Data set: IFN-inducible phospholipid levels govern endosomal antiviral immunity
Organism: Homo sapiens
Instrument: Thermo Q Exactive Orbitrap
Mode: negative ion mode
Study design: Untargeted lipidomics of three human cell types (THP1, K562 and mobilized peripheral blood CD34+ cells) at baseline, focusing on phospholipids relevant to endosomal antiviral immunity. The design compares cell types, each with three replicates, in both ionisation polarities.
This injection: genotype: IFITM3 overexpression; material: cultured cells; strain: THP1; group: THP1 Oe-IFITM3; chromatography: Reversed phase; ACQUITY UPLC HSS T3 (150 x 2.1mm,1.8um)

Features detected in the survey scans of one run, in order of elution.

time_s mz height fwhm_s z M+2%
485 209.9494 5.1e3 8 - -
485 303.9624 4.5e3 19 - -
485 150.0556 4.1e3 7 - -
485 506.2910 9.2e3 3 - -
485 816.5791 6.5e3 35 - -
485 179.0825 5.1e3 3 - -
486 508.1504 5.0e3 14 - -
486 199.8509 4.7e3 6 - -
486 311.2243 5.2e3 12 - -
487 538.3539 1.8e4 6 1 -
487 295.1386 5.9e3 10 - -
487 251.2025 5.3e3 29 - -
487 510.3222 5.1e3 7 - -
487 554.3488 4.7e3 7 - -
488 341.2712 2.3e4 5 - -
488 613.3986 1.9e4 6 1 -
488 524.3377 1.7e4 8 1 -
488 335.2220 8.3e3 5 - -
488 481.3016 7.7e3 4 - -
489 353.1441 1.8e4 6 - -
489 327.2556 1.4e4 6 - -
489 503.3001 7.8e3 4 - -
489 405.3056 5.6e3 40 - -
489 1399.8978 4.6e3 10 - -
489 411.0957 4.4e3 7 - -
489 209.1550 4.2e3 11 - -
489 217.8544 5.8e3 20 - -
490 535.3067 6.9e3 17 - -
490 209.0046 5.1e3 15 - -
490 475.3436 4.9e3 7 - -
490 242.1849 4.8e3 10 - -
490 299.2030 4.4e3 4 - -
491 457.3193 7.5e4 5 1 -
491 349.2433 2.0e4 4 - -
491 391.2554 1.2e4 5 - -
491 412.3450 7.2e3 7 - -
491 153.0665 5.1e3 35 - -
491 1281.0042 4.8e3 13 - -
492 223.0289 3.0e4 5 - -
492 341.1441 6.1e3 10 - -
492 229.1451 5.8e3 18 - -
492 201.9410 5.1e3 15 - -
492 155.0822 4.8e3 15 - -
492 271.0861 4.4e3 5 - -
492 422.0819 4.4e3 4 - -
492 391.0228 4.2e3 17 - -
492 428.3398 1.8e4 8 1 -
492 239.0604 1.5e4 4 - -
492 414.3244 1.2e4 8 - -
492 296.2244 5.7e3 19 - -
493 526.3540 5.6e4 6 1 -
493 540.3696 5.4e4 6 1 -
493 324.1562 9.7e3 124 - -
493 466.3316 9.3e3 4 - -
493 181.0870 4.8e3 19 - -
493 524.0951 4.2e3 4 - -
494 185.9112 6.1e3 98 - -
494 152.0348 5.5e3 21 - -
494 196.0253 4.8e3 16 - -
495 471.3348 8.2e3 6 - -
495 243.1973 6.0e3 5 - -
495 289.9467 5.8e3 39 - -
495 775.5357 5.2e3 8 - -
495 253.1455 4.9e3 9 - -
495 176.8589 5.2e3 22 - -
495 728.5612 5.2e3 7 - -
496 209.8231 4.1e3 6 - -
497 325.1690 8.2e3 8 - -
497 150.0556 4.6e3 9 - -
497 519.1512 4.8e3 6 - -
498 383.3182 6.0e3 8 - -
498 153.0665 4.6e3 13 - -
498 158.0900 4.5e3 8 - -
499 881.2435 8.0e3 4 1 -
499 257.9258 7.6e3 75 - -
499 159.0665 5.4e3 3 - -
499 475.2018 5.0e3 6 - -
499 687.3400 5.5e3 17 - -
499 814.5612 5.2e3 5 - -
499 410.2488 4.9e3 11 - -
500 160.0724 5.8e3 23 - -
500 487.2878 5.7e3 3 - -
500 295.2654 4.9e3 75 - -
500 211.1091 4.7e3 24 - -
500 230.1404 4.6e3 15 - -
500 229.1451 4.4e3 22 - -
501 504.2731 7.2e3 4 - -
501 328.1850 6.6e3 31 - -
501 747.5702 5.9e3 26 - -
501 215.1293 5.7e3 23 - -
501 518.2887 5.4e3 4 - -
501 432.1968 5.3e3 25 - -
501 656.1931 5.1e3 12 - -
501 257.2133 4.1e3 4 - -
502 665.3584 4.2e4 22 1 16
502 266.1525 5.0e3 7 - -
502 836.6323 4.9e3 5 - -
502 370.9523 4.8e3 9 - -
502 861.6452 4.7e3 12 - -
502 201.9410 4.3e3 7 - -
502 339.3281 4.2e3 7 - -
502 150.0668 1.8e4 18 - -
502 241.1202 5.7e3 9 - -
502 315.8950 5.5e3 5 - -
502 207.1393 5.2e3 32 - -
502 311.1516 5.0e3 13 - -
504 332.1754 3.6e4 20 2 -
504 325.1521 9.2e3 18 - -
504 347.2218 8.9e3 4 - -
504 355.2870 8.6e3 4 - -
504 361.2377 7.8e3 4 - -
504 380.1614 6.8e3 7 - -
504 728.5600 5.4e3 7 - -
504 159.0661 4.7e3 5 - -
504 210.0669 4.2e3 4 - -
504 473.3080 2.0e4 4 1 -
504 341.1441 1.1e4 6 - -
504 371.1572 6.7e3 96 - -
504 323.2220 5.8e3 14 - -
504 291.2344 5.6e3 4 - -
505 438.3013 1.6e4 4 - -
505 566.3853 1.1e4 4 - -
505 405.2243 8.5e3 5 - -
505 813.5509 5.9e3 45 - -
506 627.4140 8.7e3 8 - -
506 394.1766 5.1e3 7 - -
506 803.6035 5.0e3 18 - -
507 552.3696 8.3e3 15 - -
507 154.0869 7.8e3 73 - -
507 405.3054 7.0e3 10 - -
507 466.2956 5.9e3 2 - -
507 205.9282 4.9e3 21 - -
507 265.2183 4.8e3 12 - -
507 529.3151 4.7e3 3 - -
507 509.3538 4.3e3 9 - -
507 875.6609 4.9e3 16 - -
507 210.9317 4.8e3 8 - -
507 411.1670 4.7e3 5 - -
507 519.1517 4.6e3 13 - -
507 191.0566 4.3e3 4 - -
508 306.1361 5.2e3 3 - -
508 204.1145 5.1e3 7 - -
508 168.1027 5.5e3 18 - -
508 702.5454 5.5e3 19 - -
508 223.1344 5.4e3 34 - -
508 200.1375 4.7e3 11 - -
508 196.9025 4.2e3 4 - -
508 174.9919 4.1e3 4 - -
509 655.4241 7.9e3 3 - -
509 325.1688 7.0e3 4 - -
509 511.1494 5.4e3 4 - -
509 792.5764 4.5e3 9 - -
509 158.0818 4.2e3 23 - -
510 517.3153 5.9e3 5 - -
510 195.1391 5.4e3 47 - -
510 397.1505 4.4e3 11 - -
510 394.2901 5.7e3 9 - -
510 158.0899 4.2e3 4 - -
511 695.3153 2.0e4 3 1 -
511 681.2994 1.7e4 4 - -
511 471.3347 1.6e4 9 1 -
511 803.5674 5.5e3 16 - -
511 762.5251 5.2e3 24 - -
511 163.8400 4.9e3 26 - -
511 243.1609 4.5e3 55 - -
511 284.9917 4.1e3 6 - -
511 325.1688 5.6e3 3 - -
512 462.3013 2.2e4 6 1 -
512 255.2228 5.8e3 22 - -
512 475.2013 5.0e3 12 - -
512 285.2083 4.5e3 6 - -
512 227.0418 4.4e3 10 - -
513 255.2477 7.2e3 32 - -
513 344.9806 6.1e3 8 - -
513 211.0635 5.1e3 7 - -
513 638.1829 4.6e3 9 - -
513 166.0870 4.5e3 14 - -
514 503.1508 7.4e3 60 - -
514 176.9302 4.9e3 9 - -
514 206.0073 4.5e3 13 - -
514 165.8370 4.2e3 17 - -
514 403.2659 2.6e4 6 - -
514 325.1680 6.4e3 8 - -
514 370.9523 5.8e3 6 - -
514 171.9575 5.2e3 13 - -
514 201.1134 4.7e3 29 - -
515 399.2769 6.2e3 3 - -
515 192.1031 5.4e3 7 - -
515 180.8786 4.5e3 11 - -
515 494.2135 4.3e3 4 - -
515 838.5604 4.2e3 7 - -
516 568.3644 7.0e3 6 - -
516 580.2143 6.7e3 17 - -
516 405.2698 7.3e4 3 1 -
516 504.2779 8.5e3 7 - -
516 339.1842 8.4e3 21 - -
516 449.3295 7.4e3 7 - -
516 822.6166 4.3e3 6 - -
516 473.3083 4.2e3 3 - -
516 196.0253 4.1e3 9 - -
517 599.2524 6.0e3 37 - -
517 299.2029 4.7e3 6 - -
517 582.3802 4.7e3 7 - -
518 694.4335 1.4e4 4 - -
518 270.9760 6.0e3 52 - -
518 311.1515 5.2e3 7 - -
518 235.1347 5.1e3 10 - -
518 199.8508 4.7e3 2 - -
519 1398.8978 1.2e4 60 - -
519 708.4490 1.1e4 7 - -
519 325.1688 6.3e3 9 - -
519 255.2476 6.3e3 8 - -
519 569.3709 6.2e3 4 - -
519 152.0348 5.0e3 12 - -
519 391.0225 4.7e3 5 - -
519 237.1503 4.5e3 22 - -
519 418.2159 4.3e3 8 - -
519 701.4186 4.2e3 6 - -
520 257.1768 6.9e3 38 - -
520 517.3153 6.4e3 3 - -
520 385.1733 5.3e3 11 - -
520 747.5710 4.3e3 10 - -
521 301.2186 2.4e4 7 - -
521 679.3739 9.3e3 18 - -
521 365.1418 4.3e3 4 - -
521 641.4302 1.4e4 4 - -
521 182.9503 8.9e3 197 - -
521 237.9510 6.7e3 95 - -
521 158.9778 4.8e3 14 - -
521 182.9885 4.8e3 12 - -
521 198.9418 4.8e3 5 - -
522 341.2711 7.9e4 5 1 -
522 302.9644 4.9e3 10 - -
522 271.1927 4.5e3 6 - -
522 243.1609 4.4e3 3 - -
523 462.3014 2.5e4 5 1 -
523 166.0870 4.7e3 7 - -
523 283.2492 4.5e3 5 - -
523 220.9553 6.8e3 84 - -
523 214.1453 6.7e3 5 - -
523 508.1506 5.7e3 40 - -
523 759.5037 4.5e3 6 - -
523 557.2051 4.3e3 6 - -
524 811.5346 7.4e3 33 - -
524 224.9331 5.7e3 4 - -
524 210.9317 4.5e3 10 - -
525 1384.8808 1.0e4 21 - -
525 538.1661 6.0e3 31 - -
525 311.2242 5.1e3 15 - -
525 493.3581 5.0e3 8 - -
525 215.1293 4.9e3 26 - -
525 344.9804 4.6e3 11 - -
525 403.2659 5.9e4 4 1 -
525 728.5611 7.3e3 25 - -
525 1399.8983 6.2e3 26 - -
525 838.5606 4.7e3 6 - -
525 214.1534 4.7e3 7 - -
525 859.6291 4.6e3 9 - -
526 196.0252 4.9e3 7 - -
526 451.0885 4.8e3 4 - -
526 211.0636 4.6e3 4 - -
527 1338.8759 1.0e4 33 - -
527 262.9772 5.9e3 37 - -
527 205.9282 5.3e3 21 - -
527 1380.9983 5.3e3 11 - -
527 471.3346 4.8e3 4 - -
527 740.5641 4.3e3 5 - -
528 243.1973 5.5e3 37 - -
528 159.0661 5.4e3 6 - -
528 153.0665 4.6e3 33 - -
528 450.3010 1.2e4 9 - -
528 291.0088 7.4e3 49 - -
528 511.1495 5.8e3 23 - -
528 383.1448 5.6e3 15 - -
528 491.3198 5.6e3 8 - -
528 432.1966 5.4e3 8 - -
528 588.3289 4.9e3 9 - -
528 471.3820 4.6e3 4 - -
529 485.3505 3.9e4 4 1 -
529 365.1418 6.4e3 17 - -
529 803.6029 6.0e3 7 - -
529 325.3127 5.0e3 29 - -
529 219.8757 4.3e3 12 - -
529 195.1391 4.2e3 16 - -
529 533.1933 4.2e3 6 - -
530 268.0695 6.9e3 53 - -
530 353.2017 5.0e3 15 - -
530 223.1344 4.8e3 9 - -
530 782.5001 4.6e3 9 - -
531 447.2983 1.2e4 8 - -
531 180.9234 5.7e3 20 - -
531 209.1186 5.5e3 45 - -
531 180.8785 5.3e3 19 - -
531 557.2051 4.9e3 6 - -
531 165.0667 4.6e3 9 - -
531 236.0969 4.6e3 10 - -
531 313.2399 4.3e3 5 - -
531 461.3140 1.3e4 7 - -
531 836.6330 6.2e3 14 - -
531 580.2138 6.2e3 17 - -
531 659.3712 5.1e3 10 - -
531 325.1686 5.0e3 13 - -
531 218.0068 4.3e3 7 - -
532 198.9418 4.8e3 15 - -
532 167.0710 4.6e3 8 - -
532 817.5829 4.4e3 14 - -
533 568.3646 6.5e4 5 1 -
533 582.3804 5.1e4 5 1 -
533 1165.9919 6.7e3 26 - -
533 166.0870 6.1e3 8 - -
533 510.1513 5.8e3 6 - -
533 211.1091 5.8e3 14 - -
533 230.1404 4.7e3 11 - -
533 256.2009 4.4e3 9 - -
533 527.2924 4.3e3 8 - -
534 408.1923 5.6e3 20 - -
534 288.9488 5.2e3 24 - -
534 607.3660 4.6e3 7 - -
534 403.3086 4.4e3 8 - -
534 494.2137 4.1e3 8 - -
534 185.9111 7.0e3 61 - -
534 209.0046 5.6e3 36 - -
534 1281.0043 4.9e3 15 - -
534 524.0954 4.7e3 10 - -
534 311.2243 4.6e3 6 - -
535 337.2378 4.4e3 6 - -
535 674.4883 4.4e3 6 - -
535 255.1611 4.1e3 9 - -
536 504.2778 7.6e3 5 - -
536 325.1753 4.6e3 7 - -
536 789.5879 5.6e3 21 - -
536 309.2814 5.2e3 12 - -
536 169.0979 4.7e3 15 - -
537 450.3009 1.9e4 5 - -
537 1383.8767 8.7e3 60 - -
537 531.3313 8.4e3 4 - -
537 473.2844 6.0e3 7 - -
537 235.1346 5.3e3 19 - -
537 596.1356 4.8e3 19 - -
537 373.0121 4.7e3 5 - -
537 808.5957 4.5e3 7 - -
537 271.9416 4.1e3 7 - -
538 655.4458 1.6e4 4 - -
538 397.3339 7.6e3 3 - -
538 834.5325 7.1e3 38 - -
538 394.1765 5.0e3 31 - -
538 211.9196 4.8e3 5 - -
539 872.6423 7.3e3 66 - -
539 559.3103 6.7e3 14 - -
539 167.0823 6.5e3 37 - -
539 230.1403 5.8e3 5 - -
540 777.5523 6.0e3 5 - -
540 209.1549 5.6e3 6 - -
541 218.8769 6.1e3 21 - -
541 223.1344 5.5e3 7 - -
541 159.0662 5.3e3 10 - -
541 265.2183 5.0e3 5 - -
541 570.3414 4.9e3 24 - -
541 201.1134 4.8e3 8 - -
541 849.6033 4.4e3 14 - -
541 425.1826 4.2e3 5 - -
542 1397.8949 1.4e4 61 - -
542 250.1457 1.1e4 17 - -
542 638.1826 6.0e3 23 - -
542 288.9486 4.8e3 5 - -
542 1399.8993 4.4e3 7 - -
543 389.2926 4.5e4 5 - -
543 375.2767 2.8e4 5 - -
544 355.3233 1.1e4 3 - -
544 656.1933 5.9e3 31 - -
545 258.9016 7.8e3 63 - -
545 850.6482 5.6e3 22 - -
546 248.9741 3.0e4 598 - -
546 159.9785 1.9e4 157 - -
546 553.1793 1.2e4 14 - -
546 437.1456 7.3e3 7 - -
546 160.0723 7.2e3 51 - -
546 239.1296 6.8e3 115 - -
546 283.1387 5.9e3 138 - -
546 519.1513 5.9e3 23 - -
546 243.1971 5.3e3 11 - -
547 701.5971 8.1e4 7 1 -
547 533.4572 7.8e4 5 - -
547 579.3961 5.9e4 5 1 -
547 301.2395 4.9e4 5 - -
547 431.1955 4.9e4 9 - -
547 270.1097 4.8e4 5 - -
547 499.3660 4.6e4 7 1 -
547 659.5501 4.2e4 7 1 -
547 405.2250 4.1e4 7 - -
547 473.1722 4.0e4 29 1 -
547 351.2223 3.7e4 7 - -
547 313.1926 3.5e4 5 - -
547 419.2408 3.1e4 7 - -
547 156.9806 2.8e4 137 - -
547 417.1809 2.8e4 7 - -
547 657.3741 2.5e4 7 - -
547 519.1781 2.5e4 10 - -
547 432.1948 2.4e4 8 - -
547 353.1653 2.3e4 5 - -
